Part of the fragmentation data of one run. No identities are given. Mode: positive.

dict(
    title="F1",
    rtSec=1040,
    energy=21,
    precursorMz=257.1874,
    msms=[(83.0532, 1), (136.0886, 1), (195.0126, 3), (196.0057, 1), (241.9976, 1), (257.1876, 100)]
)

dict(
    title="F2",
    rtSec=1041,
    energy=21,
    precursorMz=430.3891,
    msms=[(60.0808, 14), (64.9777, 6), (99.8652, 7), (158.9640, 100), (167.1582, 6), (179.9548, 6), (341.0452, 6), (430.3893, 13)]
)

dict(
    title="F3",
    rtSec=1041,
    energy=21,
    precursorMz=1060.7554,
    msms=[(123.8819, 90), (171.9915, 88), (501.8748, 81), (632.1409, 98), (731.9349, 100), (959.6406, 92)]
)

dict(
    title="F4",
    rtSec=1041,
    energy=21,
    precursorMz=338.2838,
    msms=[(83.0853, 7), (202.0896, 9), (256.2636, 90), (303.3045, 10), (321.3146, 16), (338.2866, 100)]
)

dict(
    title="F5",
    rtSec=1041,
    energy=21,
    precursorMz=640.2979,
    msms=[(75.8860, 15), (102.1277, 100), (103.1313, 19), (223.2174, 15), (364.2365, 13), (551.2101, 15)]
)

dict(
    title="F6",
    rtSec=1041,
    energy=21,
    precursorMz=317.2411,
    msms=[(61.0796, 9), (80.8799, 9), (102.1277, 100), (155.8258, 8), (268.0761, 8), (289.3015, 9)]
)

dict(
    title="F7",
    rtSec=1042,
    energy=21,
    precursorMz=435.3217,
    msms=[(79.7820, 88), (83.0424, 93), (90.7405, 96), (107.0675, 87), (111.4129, 100), (113.8213, 93), (136.7691, 98), (182.3081, 93)]
)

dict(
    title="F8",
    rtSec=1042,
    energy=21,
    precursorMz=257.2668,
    msms=[(78.9167, 1), (195.0125, 3), (196.0056, 2), (257.2668, 100)]
)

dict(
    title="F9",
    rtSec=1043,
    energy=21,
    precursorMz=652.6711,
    msms=[(84.0324, 6), (88.1121, 100), (90.9361, 6), (429.7780, 8), (486.5316, 7), (487.9468, 7), (524.7000, 8), (652.6712, 25)]
)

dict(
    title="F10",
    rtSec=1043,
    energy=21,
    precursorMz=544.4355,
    msms=[(75.9213, 29), (102.1281, 36), (158.9643, 36), (227.0832, 100), (230.2033, 29), (394.4001, 27), (405.7657, 25), (437.1782, 28), (524.3087, 37), (524.5165, 29), (534.9785, 30)]
)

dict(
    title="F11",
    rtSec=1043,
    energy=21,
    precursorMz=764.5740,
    msms=[(102.1276, 100), (607.3930, 1), (663.4532, 1), (764.5739, 36)]
)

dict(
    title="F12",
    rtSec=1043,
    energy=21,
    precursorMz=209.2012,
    msms=[(149.0233, 4), (167.0339, 1), (209.2010, 100)]
)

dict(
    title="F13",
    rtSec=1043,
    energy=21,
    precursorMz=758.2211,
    msms=[(80.8808, 29), (184.0735, 100), (185.0849, 27), (211.0649, 24), (232.9425, 29), (281.0519, 34), (299.0616, 72), (300.0614, 46), (301.0608, 40), (355.0703, 54), (357.0699, 27), (361.0255, 29), (428.9803, 26), (505.1063, 33), (536.2425, 25), (546.0506, 27), (634.5178, 27), (636.7573, 28)]
)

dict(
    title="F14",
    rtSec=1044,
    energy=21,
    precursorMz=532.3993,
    msms=[(62.0802, 22), (78.9820, 24), (85.9993, 23), (94.9901, 24), (142.1227, 100), (145.9619, 23), (203.8208, 23)]
)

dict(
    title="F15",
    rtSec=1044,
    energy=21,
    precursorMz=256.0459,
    msms=[(102.0913, 7), (125.1071, 9), (194.0093, 55), (256.0461, 100)]
)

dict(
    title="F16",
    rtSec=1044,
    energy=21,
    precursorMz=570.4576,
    msms=[(89.0599, 27), (104.1169, 18), (133.0861, 31), (145.9057, 17), (294.1647, 20), (306.0307, 19), (371.2289, 25), (570.4562, 100)]
)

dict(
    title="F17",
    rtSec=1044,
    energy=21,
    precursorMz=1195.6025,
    msms=[(129.8788, 88), (162.8357, 87), (375.9998, 100), (878.9008, 89), (960.9589, 92), (1121.1083, 99)]
)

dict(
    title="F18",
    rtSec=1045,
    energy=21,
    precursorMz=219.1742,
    msms=[(51.0440, 2), (219.1743, 100)]
)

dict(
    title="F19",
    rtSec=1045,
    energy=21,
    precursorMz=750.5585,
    msms=[(88.1120, 100), (607.3901, 1), (750.5582, 54)]
)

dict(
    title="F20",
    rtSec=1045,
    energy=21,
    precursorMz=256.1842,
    msms=[(125.1072, 1), (157.0794, 1), (174.1060, 1), (194.0093, 4), (256.1840, 100)]
)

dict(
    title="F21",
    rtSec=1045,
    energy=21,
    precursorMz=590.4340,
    msms=[(85.9065, 15), (102.1277, 100), (288.8113, 15), (513.8256, 18)]
)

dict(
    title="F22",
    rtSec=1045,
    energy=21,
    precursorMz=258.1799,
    msms=[(126.9857, 3), (129.9914, 3), (174.8475, 3), (185.2185, 3), (196.0056, 7), (208.1911, 3), (216.0133, 3), (245.9473, 3), (258.1788, 100)]
)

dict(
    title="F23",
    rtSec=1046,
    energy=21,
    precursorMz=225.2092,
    msms=[(88.1120, 21), (100.1121, 77), (102.1277, 100), (174.1983, 7)]
)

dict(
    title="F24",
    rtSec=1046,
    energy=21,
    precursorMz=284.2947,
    msms=[(284.0557, 1), (284.2946, 100)]
)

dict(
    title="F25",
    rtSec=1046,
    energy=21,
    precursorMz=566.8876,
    msms=[(109.1228, 37), (111.9808, 35), (126.9228, 30), (158.9634, 55), (191.9549, 30), (200.0848, 31), (236.1198, 34), (263.1953, 33), (281.2955, 60), (282.2791, 50), (282.2974, 44), (283.2823, 84), (300.3093, 42), (309.3271, 41), (310.3104, 100), (311.3143, 91), (328.3399, 45), (552.9203, 32)]
)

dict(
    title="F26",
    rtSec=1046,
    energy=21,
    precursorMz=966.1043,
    msms=[(109.9165, 77), (164.8524, 85), (305.3484, 83), (521.7462, 87), (875.8206, 100), (887.6924, 87), (941.0662, 92)]
)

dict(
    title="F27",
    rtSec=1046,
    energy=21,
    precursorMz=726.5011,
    msms=[(102.1277, 100), (255.7960, 13), (382.7132, 12), (578.8158, 15)]
)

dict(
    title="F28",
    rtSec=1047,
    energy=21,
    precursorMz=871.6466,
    msms=[(166.8631, 11), (209.2011, 100), (267.9633, 11), (314.1272, 12), (517.9026, 11), (520.2542, 12), (685.9891, 12)]
)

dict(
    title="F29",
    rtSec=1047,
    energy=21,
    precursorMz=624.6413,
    msms=[(68.0554, 6), (84.0494, 6), (88.1120, 100), (120.9133, 7), (221.0841, 7), (225.0435, 6), (239.0941, 6), (293.7082, 6), (295.1032, 16), (513.2587, 7), (519.2044, 7), (537.5381, 11), (565.5661, 16), (624.6354, 50)]
)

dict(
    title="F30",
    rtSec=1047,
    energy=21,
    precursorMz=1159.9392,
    msms=[(138.8829, 86), (474.7021, 81), (754.5762, 100), (1027.9391, 89)]
)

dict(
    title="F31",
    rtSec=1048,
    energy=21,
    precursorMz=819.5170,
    msms=[(156.1743, 100), (182.8719, 50), (240.3003, 49), (262.0894, 48), (448.1404, 49), (448.3207, 51), (573.0276, 47)]
)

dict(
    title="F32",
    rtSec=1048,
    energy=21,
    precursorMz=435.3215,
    msms=[(67.0618, 59), (221.7689, 58), (321.8666, 64), (391.2852, 100)]
)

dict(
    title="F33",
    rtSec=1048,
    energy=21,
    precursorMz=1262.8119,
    msms=[(133.9084, 70), (154.1544, 57), (199.0178, 57), (204.7767, 63), (261.9970, 64), (753.1024, 59), (806.5381, 72), (1258.4067, 100)]
)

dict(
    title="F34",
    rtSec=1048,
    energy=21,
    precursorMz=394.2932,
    msms=[(69.9439, 28), (72.0890, 34), (101.0980, 25), (150.0271, 45), (151.0288, 33), (209.1175, 100), (300.7533, 26), (306.8919, 27), (394.2984, 41)]
)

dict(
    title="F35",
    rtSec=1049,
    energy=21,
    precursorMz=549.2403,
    msms=[(119.0997, 92), (179.1874, 97), (323.2934, 100)]
)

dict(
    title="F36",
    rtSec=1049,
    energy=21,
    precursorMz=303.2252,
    msms=[(52.9881, 8), (88.1121, 26), (102.1277, 100)]
)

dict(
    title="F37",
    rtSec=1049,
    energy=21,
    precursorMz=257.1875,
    msms=[(125.1074, 1), (168.1149, 1), (194.0089, 1), (195.0125, 3), (196.0054, 1), (222.0716, 1), (223.2221, 1), (257.1875, 100)]
)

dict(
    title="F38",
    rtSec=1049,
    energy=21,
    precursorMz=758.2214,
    msms=[(164.9858, 47), (184.0732, 90), (211.9336, 45), (281.0521, 68), (299.0617, 100), (306.2436, 40), (359.0301, 52), (361.0251, 57), (415.0351, 68), (429.0879, 63), (505.1071, 76)]
)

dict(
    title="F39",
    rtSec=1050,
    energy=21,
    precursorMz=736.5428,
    msms=[(88.1118, 5), (90.9501, 3), (114.0807, 3), (180.1233, 4), (198.1463, 3), (208.0450, 3), (495.2668, 5), (551.3277, 14), (607.3922, 9), (663.4533, 16), (736.5419, 100)]
)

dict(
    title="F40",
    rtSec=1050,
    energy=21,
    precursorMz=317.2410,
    msms=[(74.3533, 10), (90.7727, 11), (95.3923, 10), (102.1276, 100), (131.7847, 10), (146.6389, 10), (229.9850, 9)]
)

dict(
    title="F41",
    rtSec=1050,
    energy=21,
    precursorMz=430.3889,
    msms=[(60.0808, 20), (64.9774, 11), (71.0428, 6), (158.9640, 100), (204.8503, 5), (301.2148, 6), (304.3601, 6), (311.2953, 6), (380.1435, 7), (383.3164, 6), (409.4371, 6)]
)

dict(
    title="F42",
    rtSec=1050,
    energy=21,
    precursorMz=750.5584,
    msms=[(88.1119, 100), (89.1155, 26), (143.8677, 21), (230.7713, 19), (363.1347, 23), (376.0713, 20), (454.8795, 18), (534.4681, 23)]
)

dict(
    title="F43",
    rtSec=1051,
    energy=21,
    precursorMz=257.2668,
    msms=[(56.9585, 1), (88.8648, 1), (182.0614, 1), (195.0130, 2), (196.0050, 1), (257.2669, 100)]
)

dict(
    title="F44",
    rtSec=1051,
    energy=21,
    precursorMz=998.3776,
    msms=[(203.9452, 100), (234.9648, 78), (411.2634, 93), (680.3375, 87)]
)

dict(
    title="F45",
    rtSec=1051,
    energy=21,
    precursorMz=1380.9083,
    msms=[(165.0941, 79), (207.8074, 76), (284.2832, 73), (289.2709, 82), (318.3223, 94), (384.7156, 100), (407.1832, 78), (500.2982, 78), (620.4400, 78), (861.4764, 85), (990.8727, 82), (1158.2010, 90)]
)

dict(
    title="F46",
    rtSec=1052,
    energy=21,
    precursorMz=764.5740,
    msms=[(102.1276, 100), (663.4538, 1), (764.5737, 38)]
)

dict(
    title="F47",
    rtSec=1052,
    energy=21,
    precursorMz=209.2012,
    msms=[(149.0233, 4), (167.0341, 1), (209.2010, 100)]
)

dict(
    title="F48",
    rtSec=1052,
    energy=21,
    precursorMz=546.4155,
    msms=[(61.9132, 30), (69.9752, 32), (156.1386, 100)]
)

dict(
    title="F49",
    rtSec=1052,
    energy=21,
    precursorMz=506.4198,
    msms=[(69.9436, 59), (102.1277, 100), (107.1200, 56), (148.1871, 62), (207.9446, 64), (443.6865, 59)]
)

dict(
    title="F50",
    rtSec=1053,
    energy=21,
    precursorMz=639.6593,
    msms=[(102.1276, 100), (103.1311, 12), (194.1536, 11), (218.9690, 11), (397.7314, 9), (538.5397, 16), (639.6577, 16)]
)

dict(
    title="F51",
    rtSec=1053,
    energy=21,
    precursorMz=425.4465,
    msms=[(50.9647, 89), (55.9632, 96), (58.9658, 85), (65.0108, 99), (83.9174, 94), (90.9023, 100), (103.9420, 94)]
)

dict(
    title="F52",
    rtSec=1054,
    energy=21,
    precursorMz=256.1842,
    msms=[(125.1071, 1), (194.0092, 4), (256.1841, 100)]
)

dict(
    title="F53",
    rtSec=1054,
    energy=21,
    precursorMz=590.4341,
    msms=[(102.1277, 100), (324.8257, 14), (333.2982, 16), (394.3519, 15)]
)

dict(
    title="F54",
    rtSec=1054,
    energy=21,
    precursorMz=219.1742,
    msms=[(51.0661, 2), (92.0774, 2), (143.8768, 2), (219.1742, 100)]
)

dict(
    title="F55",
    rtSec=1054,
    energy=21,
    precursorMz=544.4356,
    msms=[(59.3147, 43), (64.7679, 43), (67.4632, 42), (90.3778, 49), (91.1684, 49), (136.7260, 44), (227.0830, 100), (421.1464, 51)]
)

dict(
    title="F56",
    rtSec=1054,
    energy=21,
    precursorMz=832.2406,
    msms=[(114.1238, 8), (170.1904, 16), (221.0843, 23), (281.0521, 15), (281.8112, 11), (284.1881, 9), (299.0620, 25), (341.0160, 9), (355.0703, 66), (359.0268, 10), (832.2372, 100)]
)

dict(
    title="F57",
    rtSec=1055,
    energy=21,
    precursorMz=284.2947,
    msms=[(284.0558, 1), (284.2946, 100)]
)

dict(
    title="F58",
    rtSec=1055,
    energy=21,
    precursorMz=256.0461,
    msms=[(125.1073, 12), (194.0092, 59), (256.0461, 100)]
)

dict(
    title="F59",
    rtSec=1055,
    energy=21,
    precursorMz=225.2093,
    msms=[(88.1120, 20), (100.1119, 73), (102.1277, 100), (143.1175, 9)]
)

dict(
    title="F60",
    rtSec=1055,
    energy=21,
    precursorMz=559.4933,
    msms=[(64.9776, 73), (86.9494, 67), (125.8533, 63), (170.1196, 81), (230.9494, 67), (413.4133, 78), (475.3996, 100)]
)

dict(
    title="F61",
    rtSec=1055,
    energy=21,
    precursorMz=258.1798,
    msms=[(112.9321, 3), (151.9678, 3), (196.0056, 7), (198.1868, 4), (258.1786, 100)]
)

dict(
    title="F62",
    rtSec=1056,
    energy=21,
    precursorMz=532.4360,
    msms=[(61.5121, 21), (63.3299, 20), (71.6949, 19), (82.3403, 20), (93.4327, 20), (119.4003, 23), (131.2957, 20), (142.1227, 100), (176.8947, 22), (450.5198, 21)]
)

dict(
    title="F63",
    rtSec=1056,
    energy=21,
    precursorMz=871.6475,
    msms=[(209.2009, 100), (272.7705, 12), (307.0270, 10), (350.1975, 11), (409.3652, 12)]
)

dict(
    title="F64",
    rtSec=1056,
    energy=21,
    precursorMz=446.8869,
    msms=[(73.0492, 23), (75.1000, 19), (75.9834, 20), (95.0078, 20), (128.1201, 21), (149.0235, 38), (172.8485, 24), (174.9388, 27), (203.0853, 100)]
)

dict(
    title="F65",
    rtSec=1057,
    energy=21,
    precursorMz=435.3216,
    msms=[(55.9256, 35), (359.0081, 40), (426.4952, 39), (435.3257, 100)]
)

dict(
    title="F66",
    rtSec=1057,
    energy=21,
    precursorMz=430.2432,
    msms=[(60.0808, 25), (64.9774, 14), (88.0576, 9), (105.0453, 9), (107.1420, 11), (111.1472, 11), (119.9778, 10), (158.9641, 100), (174.8899, 9), (206.1278, 10), (273.2862, 10), (359.3160, 9), (360.0299, 11), (430.2423, 91)]
)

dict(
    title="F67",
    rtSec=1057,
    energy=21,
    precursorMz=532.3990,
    msms=[(100.0735, 30), (125.1039, 24), (142.1226, 100), (250.8031, 25)]
)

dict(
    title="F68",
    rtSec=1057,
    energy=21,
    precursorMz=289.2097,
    msms=[(88.1120, 100), (102.1280, 14), (188.9052, 14), (278.0289, 11)]
)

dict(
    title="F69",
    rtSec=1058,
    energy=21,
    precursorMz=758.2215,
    msms=[(103.1252, 3), (149.0449, 6), (221.0845, 8), (239.0947, 5), (281.0514, 12), (291.9632, 3), (299.0616, 32), (339.2942, 3), (341.0179, 7), (355.0695, 13), (359.0280, 17), (415.0362, 16), (429.0865, 13), (503.1068, 12), (758.2213, 100)]
)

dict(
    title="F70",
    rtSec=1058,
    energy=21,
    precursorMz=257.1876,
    msms=[(195.0126, 3), (196.0049, 1), (257.1875, 100)]
)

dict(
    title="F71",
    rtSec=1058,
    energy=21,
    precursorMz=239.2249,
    msms=[(89.0596, 10), (102.1277, 100), (133.0650, 8), (187.9322, 6)]
)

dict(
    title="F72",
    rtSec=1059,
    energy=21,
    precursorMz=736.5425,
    msms=[(385.6663, 3), (495.2657, 6), (551.3284, 9), (607.3881, 14), (618.5106, 3), (663.4553, 15), (736.5424, 100)]
)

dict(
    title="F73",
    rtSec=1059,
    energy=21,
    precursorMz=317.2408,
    msms=[(102.1277, 100), (136.1007, 7), (154.1534, 7), (161.0254, 7)]
)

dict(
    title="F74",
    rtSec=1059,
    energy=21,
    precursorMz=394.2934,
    msms=[(60.0122, 39), (70.0381, 44), (91.0812, 43), (91.1289, 43), (109.0220, 43), (118.8404, 38), (149.0231, 66), (150.0267, 59), (151.0284, 68), (209.1172, 100), (226.9604, 45), (259.8741, 52)]
)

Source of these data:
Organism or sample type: Homo sapiens; human cytomegalovirus
MS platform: Thermo Orbitrap Exploris 240
Preparation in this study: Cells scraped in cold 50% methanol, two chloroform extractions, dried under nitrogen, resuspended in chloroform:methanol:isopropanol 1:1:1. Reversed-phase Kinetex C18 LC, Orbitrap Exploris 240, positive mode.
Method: positive mode, reversed phase C18
Strain: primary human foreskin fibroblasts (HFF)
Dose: 100 ug/mL
Material: cultured primary fibroblast cells
Time: 72 hours post infection
Treatment: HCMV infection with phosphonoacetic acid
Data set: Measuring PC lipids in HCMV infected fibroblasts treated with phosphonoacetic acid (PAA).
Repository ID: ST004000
